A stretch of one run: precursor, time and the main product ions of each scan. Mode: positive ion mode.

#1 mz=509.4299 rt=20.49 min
509.4266 : 100
356.3035 : 77
154.1175 : 24
478.4395 : 21
357.3268 : 4
491.4636 : 4
123.0662 : 3
427.1625 : 2
450.4263 : 2
479.4964 : 2
449.3706 : 2

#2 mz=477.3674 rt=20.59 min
459.3466 : 100
460.2434 : 75
477.3642 : 58
392.8944 : 26
337.2733 : 18
419.2243 : 15
356.2390 : 11
416.9848 : 10
333.8901 : 9
301.8144 : 8
407.3687 : 7
359.1520 : 7
418.1891 : 7
321.1062 : 7
413.9073 : 6
223.8326 : 6
435.3208 : 6
164.8815 : 6
212.1711 : 5
222.1033 : 5
109.1160 : 5
242.8728 : 4
467.8420 : 4
274.1679 : 4
264.9797 : 4
357.0728 : 4
95.0753 : 4
125.1418 : 4
203.2001 : 4
441.3100 : 4
390.7563 : 4
389.3333 : 3
351.2987 : 3
244.1683 : 3
447.0632 : 3
433.4691 : 3

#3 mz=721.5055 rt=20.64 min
551.3250 : 100
607.3890 : 82
495.2682 : 45
291.2289 : 30
259.9347 : 22
133.0849 : 22
631.1621 : 21
471.2062 : 21
270.3138 : 20
596.4894 : 20
170.0906 : 20
542.8558 : 19
659.2460 : 19
517.5825 : 19
699.9353 : 19
302.2185 : 18
131.9157 : 17

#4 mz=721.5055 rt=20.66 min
703.4608 : 100
661.4636 : 71
663.5698 : 66
636.3072 : 55
685.6633 : 32
606.4662 : 31
704.4653 : 19
551.1561 : 18
605.4458 : 18
283.3026 : 17
639.1340 : 17
600.5065 : 17
578.1179 : 15
261.1743 : 14
660.2749 : 13
609.7104 : 12
170.0198 : 12
633.3938 : 12
667.1596 : 12
438.1999 : 10
505.6958 : 10
402.4487 : 10
706.2903 : 9
583.8209 : 9
591.4391 : 9
413.2723 : 8
464.2195 : 8
524.2181 : 8
677.7305 : 7
627.4230 : 7
658.5503 : 7
701.6254 : 6
586.1109 : 6
578.8036 : 6
584.9542 : 6
529.3389 : 5

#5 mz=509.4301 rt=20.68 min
356.2552 : 100
154.0634 : 26
478.3556 : 25
357.2845 : 9
491.3416 : 5
123.0370 : 4
449.2596 : 3
492.4362 : 3
479.3226 : 2

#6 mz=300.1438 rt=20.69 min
283.2175 : 100
242.1667 : 63
199.0248 : 62
106.0568 : 34
152.1976 : 20
173.0725 : 19
187.1354 : 17
255.2950 : 16
258.9534 : 13
241.2394 : 12
240.1009 : 11
130.0494 : 10
264.9873 : 9
245.1647 : 9
225.8701 : 7

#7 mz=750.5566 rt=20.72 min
551.3282 : 100
607.3907 : 84
495.2667 : 56
663.4559 : 24
439.2127 : 6
674.5121 : 4
275.9738 : 3
135.1366 : 3
319.0110 : 3
206.0903 : 3
340.1353 : 3
311.8832 : 3
330.0313 : 3
660.3506 : 3
126.0529 : 3

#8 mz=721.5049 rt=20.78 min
685.5999 : 100
450.2598 : 90
585.3735 : 60
636.3738 : 60
661.6181 : 54
565.3674 : 51
704.2256 : 48
294.3658 : 46
602.6909 : 45
663.4412 : 43
628.9147 : 33
423.4406 : 30
703.2528 : 30
263.1832 : 28
283.3201 : 24
361.1865 : 23
293.2160 : 19

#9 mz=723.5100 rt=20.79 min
664.4207 : 100
663.4631 : 45
706.5138 : 21
705.4489 : 13
662.8183 : 8
665.4360 : 6
607.2622 : 6
608.3078 : 6
625.6303 : 3
704.4120 : 3
687.1611 : 3
638.5302 : 2

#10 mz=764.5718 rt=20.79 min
102.1274 : 100
746.4136 : 2

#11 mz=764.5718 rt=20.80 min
746.5925 : 100
747.5032 : 56
745.5837 : 25
728.6079 : 20
704.3278 : 18
676.6138 : 17
663.3877 : 17
729.5312 : 14
706.4929 : 10
705.5315 : 10
646.1586 : 9
632.4751 : 9
743.2299 : 9
720.5760 : 8
758.8303 : 8
644.3543 : 8
483.4504 : 6
678.9842 : 6
748.3892 : 6
749.9270 : 5
688.9789 : 5
647.8993 : 5
627.9670 : 5
553.6238 : 5
700.7029 : 4
675.4678 : 4
708.2676 : 4
613.8991 : 4
732.8044 : 4
691.6133 : 4
629.1868 : 4
736.2861 : 4
703.1693 : 4
655.5580 : 4
679.9130 : 3
509.5707 : 3

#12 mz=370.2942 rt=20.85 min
123.0200 : 100
154.0561 : 42
199.1067 : 34
98.1218 : 17
217.0861 : 14
352.2649 : 9
95.0662 : 8
339.2077 : 7
353.2159 : 6
328.3513 : 5
310.9858 : 4
222.1729 : 4
123.8949 : 3
254.8636 : 3
175.1447 : 3
139.1356 : 3
285.8394 : 2
285.1213 : 2
121.0477 : 2

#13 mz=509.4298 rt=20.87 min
356.3098 : 100
478.3745 : 34
154.1471 : 29
491.3969 : 8
449.2079 : 8
357.2803 : 8
123.1413 : 6
479.4510 : 4
492.3613 : 2

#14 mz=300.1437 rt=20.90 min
282.1044 : 100
283.2027 : 99
199.8678 : 62
258.8937 : 26
241.0181 : 26
211.1331 : 26
264.2539 : 17
202.1369 : 17
225.2228 : 16
242.2668 : 16
256.0695 : 14
254.2625 : 12
142.8814 : 11
106.0105 : 11
280.1770 : 10
244.1641 : 9
201.1621 : 9
152.0075 : 9
69.1028 : 8
265.2460 : 7

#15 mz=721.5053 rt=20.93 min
706.7173 : 100
636.2706 : 58
703.4698 : 41
605.0899 : 33
283.2667 : 30
437.1885 : 26
606.5245 : 23
441.4390 : 22
674.4626 : 19
663.4802 : 19
388.2709 : 17
685.3235 : 17
691.3412 : 17
301.2542 : 15
345.1271 : 15
601.3494 : 14
625.5261 : 13
704.0923 : 12
619.2694 : 12
563.5911 : 12
573.5062 : 11
584.9592 : 10
603.0209 : 9
680.8503 : 9
351.1680 : 8
580.5703 : 8
435.3726 : 8

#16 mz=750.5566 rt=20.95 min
551.3285 : 100
607.3905 : 67
495.2667 : 46
663.4467 : 19
465.0279 : 8
246.1381 : 8
432.7694 : 8
573.5801 : 7
121.9233 : 7
506.0827 : 7
218.1676 : 7
333.8594 : 7
423.5203 : 7
511.2854 : 6
426.0031 : 6
341.3171 : 6
249.9633 : 6
288.9769 : 6

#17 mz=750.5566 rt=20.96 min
663.3706 : 100
607.3556 : 13
692.5848 : 5
690.6173 : 4
732.5472 : 3
733.4647 : 2
614.0995 : 2

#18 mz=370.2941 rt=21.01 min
123.0388 : 100
154.1770 : 32
199.0831 : 29
217.0766 : 12
98.0952 : 8
352.3377 : 5
339.2281 : 5
95.1197 : 4
313.1147 : 3
310.3838 : 3
353.2142 : 2

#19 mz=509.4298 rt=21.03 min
356.2496 : 100
478.3926 : 28
154.0880 : 25
491.2610 : 8
357.3240 : 5
123.0468 : 3
492.3622 : 3
227.0815 : 2
449.4655 : 2

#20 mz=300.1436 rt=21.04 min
300.1446 : 100
283.1534 : 41
282.2531 : 18
244.2445 : 11
290.9398 : 8
239.9031 : 6
211.9976 : 6
140.1837 : 5
200.1052 : 4
138.9202 : 4
252.0632 : 4
224.2625 : 3
258.8492 : 3
119.0355 : 3
143.8896 : 3
160.1850 : 2
241.9989 : 2

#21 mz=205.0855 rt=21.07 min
149.0151 : 100
163.9241 : 29
104.0905 : 28
105.0753 : 18
145.0077 : 9
163.0986 : 6
181.9302 : 6
146.9686 : 6
108.1150 : 2
121.1483 : 2

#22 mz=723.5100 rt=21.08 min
552.3306 : 100
608.3890 : 64
551.2975 : 44
253.1009 : 38
605.8411 : 34
515.5229 : 34
711.2293 : 34
676.8824 : 32
104.8932 : 32
138.8229 : 32
341.7235 : 32
172.1750 : 32
570.2971 : 32
278.0724 : 32
169.0579 : 31
328.7374 : 29
290.9894 : 28
570.7437 : 27

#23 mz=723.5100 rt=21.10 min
706.3360 : 100
664.4091 : 99
665.4328 : 41
705.5203 : 34
663.3806 : 31
639.1239 : 30
687.1664 : 23
608.3902 : 17
638.3087 : 17
452.2501 : 14
625.4123 : 13
469.3040 : 13
590.2421 : 13
618.3660 : 12
546.8896 : 11
607.4471 : 10
670.7825 : 9
704.6688 : 9
586.8555 : 8
509.4501 : 8
683.8668 : 7
660.4133 : 7
609.2050 : 7
427.6792 : 7
678.3849 : 6
685.2657 : 6
470.3533 : 6
649.6085 : 6
538.4667 : 6
441.1682 : 5
680.7115 : 5
635.2794 : 5
605.0983 : 5
677.3779 : 5
688.0164 : 4
537.2798 : 4

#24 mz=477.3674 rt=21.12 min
460.1335 : 100
459.3919 : 86
417.1425 : 43
419.2793 : 25
461.3546 : 21
357.2275 : 20
469.0135 : 17
333.3592 : 16
337.2816 : 16
391.6909 : 15
341.9539 : 12
393.3623 : 11
348.3130 : 11
109.1031 : 11
150.0115 : 10
303.9119 : 10
361.1271 : 10
307.6874 : 10
325.8843 : 9
403.1954 : 8
373.3978 : 7
359.0136 : 7
283.0898 : 7
433.1138 : 7
166.2023 : 7
176.9049 : 6
342.8524 : 6
281.2108 : 6
431.6932 : 6
369.1956 : 6
123.0259 : 6
390.4684 : 6
362.2676 : 6
346.3775 : 5
386.4325 : 5
340.7724 : 5

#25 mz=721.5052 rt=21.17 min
663.3211 : 100
636.4427 : 98
647.4371 : 58
704.1100 : 52
564.3486 : 47
685.4046 : 46
704.7471 : 45
702.9733 : 44
639.2886 : 37
527.8954 : 31
620.5928 : 31
497.5865 : 29
443.3071 : 28
606.3428 : 24
437.3198 : 24
255.2870 : 23
605.2175 : 23
579.4413 : 23
675.0803 : 19
409.4880 : 19
536.3464 : 18
420.6779 : 17
567.5091 : 17
661.3157 : 16
584.6207 : 15
589.3439 : 14
691.2642 : 14
601.5900 : 12
608.1721 : 11
382.9725 : 11
308.2994 : 11
676.5816 : 10
607.5059 : 10
644.4286 : 9
207.2179 : 9
568.4197 : 8

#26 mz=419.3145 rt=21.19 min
275.0514 : 100
127.0521 : 74
148.9532 : 48
293.1055 : 37
85.0917 : 23
71.1018 : 8
272.8495 : 2

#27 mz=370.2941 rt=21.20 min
123.0743 : 100
154.1913 : 43
199.1599 : 38
217.2307 : 12
98.1136 : 7
81.0673 : 6
339.2324 : 5
352.3177 : 5
310.9961 : 5
314.2913 : 4
353.2977 : 4
312.3112 : 3
123.9869 : 3
334.2384 : 2
200.1090 : 2
147.1279 : 2
310.2625 : 2
161.1353 : 2
154.9365 : 2

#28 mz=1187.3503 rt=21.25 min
1103.3190 : 100
1070.5725 : 65
1130.5503 : 42
994.1954 : 38
1145.1702 : 38
1170.4111 : 30
1169.6686 : 27
1098.5941 : 25
439.2789 : 23
1075.1292 : 13
966.5701 : 10
1152.2612 : 10
1171.1343 : 10
845.3668 : 8

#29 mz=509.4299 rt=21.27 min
356.2571 : 100
154.0864 : 35
478.2942 : 24
491.4835 : 8
449.3428 : 3
357.2154 : 3
155.0284 : 3
479.4048 : 2

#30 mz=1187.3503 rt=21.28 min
1102.2472 : 100
1129.2921 : 62
1126.9609 : 34
1101.3909 : 25
1151.7063 : 24
1168.5490 : 24
730.6260 : 20
1129.9038 : 17
825.6986 : 16
1169.5662 : 14
936.3873 : 12
1157.4683 : 12
1054.8909 : 10
1165.4656 : 10
1069.7062 : 9
1110.7157 : 9
791.5462 : 6
1099.5742 : 6
1155.0555 : 6

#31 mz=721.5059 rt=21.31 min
703.2318 : 100
704.2070 : 80
685.3356 : 72
661.3809 : 55
301.9109 : 49
585.8905 : 33
668.0533 : 33
686.0667 : 26
606.5558 : 25
676.6589 : 23
663.2468 : 23
636.6049 : 23
440.2960 : 21
521.2640 : 20
575.9238 : 19
641.2643 : 17
341.1115 : 16
373.1676 : 16
681.1087 : 16
422.6674 : 15
283.1786 : 15
654.2625 : 15
255.0101 : 13
520.3491 : 13
672.2652 : 12
595.3701 : 12
635.8885 : 12
674.0335 : 11
633.1293 : 11
598.5878 : 11
637.4669 : 11
705.1024 : 11
573.4591 : 11
463.2665 : 10
677.5117 : 10
574.4830 : 9

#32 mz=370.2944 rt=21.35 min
122.9976 : 100
154.1457 : 44
199.0652 : 18
339.2687 : 10
98.0343 : 9
81.0915 : 9
352.2685 : 8
95.1209 : 5
217.1393 : 5
243.1814 : 3
79.0973 : 2
247.3127 : 2
312.7434 : 2

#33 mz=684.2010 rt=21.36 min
341.0175 : 100
355.0695 : 64
359.0282 : 50
221.0842 : 42
429.0884 : 37
149.0447 : 21
225.0427 : 19
281.0510 : 18
400.9841 : 15
285.0095 : 12
207.0322 : 12
147.0655 : 11
266.9986 : 9
239.0949 : 9
299.0614 : 8
475.0034 : 7
223.0636 : 6
295.1030 : 3
418.9951 : 3
415.0363 : 3
489.0552 : 2
324.9855 : 2

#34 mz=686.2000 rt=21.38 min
343.0153 : 100
341.0173 : 91
221.0842 : 65
357.0677 : 62
355.0695 : 52
342.0182 : 51
431.0861 : 46
361.0260 : 46
359.0280 : 43
149.0448 : 37
356.0703 : 30
225.0432 : 30
360.0291 : 26
429.0883 : 25
223.0798 : 23
147.0655 : 22
281.0513 : 21
402.9820 : 20
222.0852 : 17
430.0894 : 17
207.0319 : 17
239.0950 : 15
285.0091 : 13
283.0479 : 13
266.9991 : 12
477.0015 : 11
299.0612 : 10
227.0387 : 9
400.9844 : 9
268.9966 : 9
282.0520 : 9
287.0062 : 9
401.9845 : 7
151.0413 : 7
226.0432 : 6
286.0091 : 5

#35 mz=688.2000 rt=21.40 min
431.0110 : 100
432.9772 : 87
432.0096 : 61
430.0096 : 26
356.9578 : 23
342.9293 : 18
428.9640 : 16
358.0522 : 10
358.9601 : 10
343.9476 : 9
344.9707 : 8
342.0192 : 7
355.0338 : 7
355.9864 : 7
341.0101 : 5
222.9716 : 4
449.1451 : 3
447.0807 : 3
671.2492 : 3
283.0700 : 2
361.0312 : 2
220.9766 : 2
268.8702 : 2

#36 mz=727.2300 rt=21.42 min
691.4985 : 100
641.9954 : 33
710.4213 : 30
669.3221 : 26
591.7309 : 25
609.0903 : 18
698.4410 : 15
667.7785 : 14
584.4964 : 14
709.5461 : 10
683.5115 : 9
708.8047 : 9
535.4414 : 8
475.0274 : 8
536.2147 : 8
443.0738 : 8
666.8851 : 7
311.3493 : 6
538.5309 : 6
676.4045 : 6
681.7027 : 6
685.7360 : 6
663.7175 : 6
627.4858 : 5
358.8982 : 5
407.0950 : 4
636.2407 : 4
628.5939 : 4
526.8288 : 4
454.5245 : 4
291.0846 : 4
488.9160 : 4
587.3643 : 4
586.3585 : 4
629.4716 : 4
593.3527 : 4

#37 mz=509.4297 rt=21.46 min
356.2843 : 100
478.4564 : 27
154.1100 : 23
357.2511 : 4
449.0847 : 3
479.4842 : 3
123.0683 : 3
373.2968 : 3
492.5197 : 3

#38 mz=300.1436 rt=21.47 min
282.3244 : 100
242.1934 : 78
283.0893 : 73
81.1066 : 45
265.2722 : 41
246.0939 : 27
199.1371 : 25
100.1111 : 21
149.0887 : 21
127.1394 : 20
183.8707 : 17
217.0316 : 16
206.1828 : 14
258.2817 : 13
169.1180 : 13
200.0717 : 10
272.7379 : 9
70.0858 : 8
258.9446 : 5

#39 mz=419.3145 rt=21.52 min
275.0216 : 100
127.0054 : 65
148.9368 : 46
293.0709 : 33
85.0728 : 24
166.9617 : 2
273.2063 : 2

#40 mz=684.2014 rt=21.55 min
341.0175 : 100
355.0696 : 58
359.0283 : 50
221.0843 : 43
429.0885 : 38
225.0427 : 21
149.0448 : 21
281.0511 : 17
400.9843 : 14
207.0322 : 12
285.0096 : 11
147.0655 : 11
239.0949 : 10
266.9990 : 10
299.0613 : 8
475.0033 : 7
223.0638 : 6
489.0543 : 3
418.9939 : 3
415.0364 : 3
295.1042 : 3
324.9858 : 2

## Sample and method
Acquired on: LTQ Velos ETD
Sample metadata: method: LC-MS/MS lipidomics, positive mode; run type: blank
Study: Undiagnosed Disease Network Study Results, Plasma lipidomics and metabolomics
